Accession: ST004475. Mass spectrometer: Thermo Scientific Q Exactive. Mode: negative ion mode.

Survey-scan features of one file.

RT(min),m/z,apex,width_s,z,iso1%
17.92,173.004,2.9e4,15,-,-
17.93,141.071,7.6e4,10,-,-
17.93,173.031,2.9e4,28,-,-
17.95,338.895,3.1e4,27,-,-
17.97,196.994,1.9e5,73,-,-
17.98,96.985,6.5e4,35,-,-
17.99,96.977,2.7e5,120,-,-
18.03,200.023,3.5e4,98,-,-
18.04,95.011,1.0e5,11,-,-
18.05,380.905,7.9e4,86,-,-
18.06,418.901,3.0e4,76,-,-
18.09,430.390,2.2e5,16,-,-
18.09,157.006,1.2e5,11,-,-
18.09,402.359,9.4e4,13,1,25
18.11,154.940,9.9e4,8,-,-
18.11,140.964,6.5e4,8,-,-
18.11,165.041,3.3e4,7,-,-
18.12,431.393,4.9e4,17,-,-
18.12,379.909,4.3e4,79,-,-
18.17,94.951,5.6e4,3,-,-
18.22,154.940,8.4e4,3,-,-
18.23,83.001,2.9e4,32,-,-
18.27,141.071,5.8e4,19,-,-
18.28,155.064,8.1e4,4,-,-
18.28,95.010,6.9e4,4,-,-
18.31,94.951,6.4e4,5,-,-
18.31,140.963,5.6e4,5,-,-
18.31,83.001,3.1e4,5,-,-
18.43,165.041,3.8e4,19,-,-
18.44,155.064,7.6e4,8,-,-
18.46,83.001,3.2e4,6,-,-
18.47,154.940,7.8e4,11,-,-
18.47,94.951,7.6e4,11,-,-
18.48,248.973,3.3e4,60,-,-
18.50,95.010,7.6e4,10,-,-
18.50,301.932,4.7e4,100,-,-
18.50,275.935,4.4e4,105,-,-
18.51,118.918,3.0e4,58,-,-
18.56,94.951,7.4e4,5,-,-
18.56,154.940,7.1e4,6,-,-
18.56,83.001,4.1e4,11,-,-
18.57,140.963,4.8e4,12,-,-
18.58,95.010,7.7e4,9,-,-
18.59,83.049,3.9e4,19,-,-
18.62,180.034,6.2e4,57,-,-
18.62,165.041,3.6e4,14,-,-
18.63,302.928,9.5e4,96,-,-
18.65,155.064,6.3e4,7,-,-
18.68,94.951,7.4e4,9,-,-
18.68,140.964,5.4e4,22,-,-
18.68,83.001,4.2e4,8,-,-
18.72,257.925,3.6e4,106,-,-
18.73,95.010,7.8e4,6,-,-
18.74,95.010,6.9e4,6,-,-
18.75,155.063,7.0e4,6,-,-
18.79,154.940,6.7e4,6,-,-
18.80,140.963,5.3e4,9,-,-
18.81,94.951,7.3e4,8,-,-
18.82,94.951,6.5e4,9,-,-
18.84,165.041,3.4e4,10,-,-
18.85,95.010,6.8e4,11,-,-
18.88,83.001,4.4e4,13,-,-
18.93,141.070,5.5e4,16,-,-
19.04,155.064,6.2e4,7,-,-
19.05,95.011,5.6e4,8,-,-
19.07,154.940,6.1e4,20,-,-
19.07,83.001,4.4e4,30,-,-
19.07,165.041,4.1e4,68,-,-
19.19,140.963,6.5e4,30,-,-
19.25,83.049,4.5e4,31,-,-
19.36,141.070,7.2e4,17,-,-
19.53,83.001,4.4e4,41,-,-
19.73,140.963,8.4e4,20,-,-
19.75,173.957,6.2e4,3,-,-
19.75,83.049,3.9e4,10,-,-
19.75,95.011,3.2e4,11,-,-
19.85,173.957,5.8e4,11,-,-
19.90,141.071,8.4e4,8,-,-
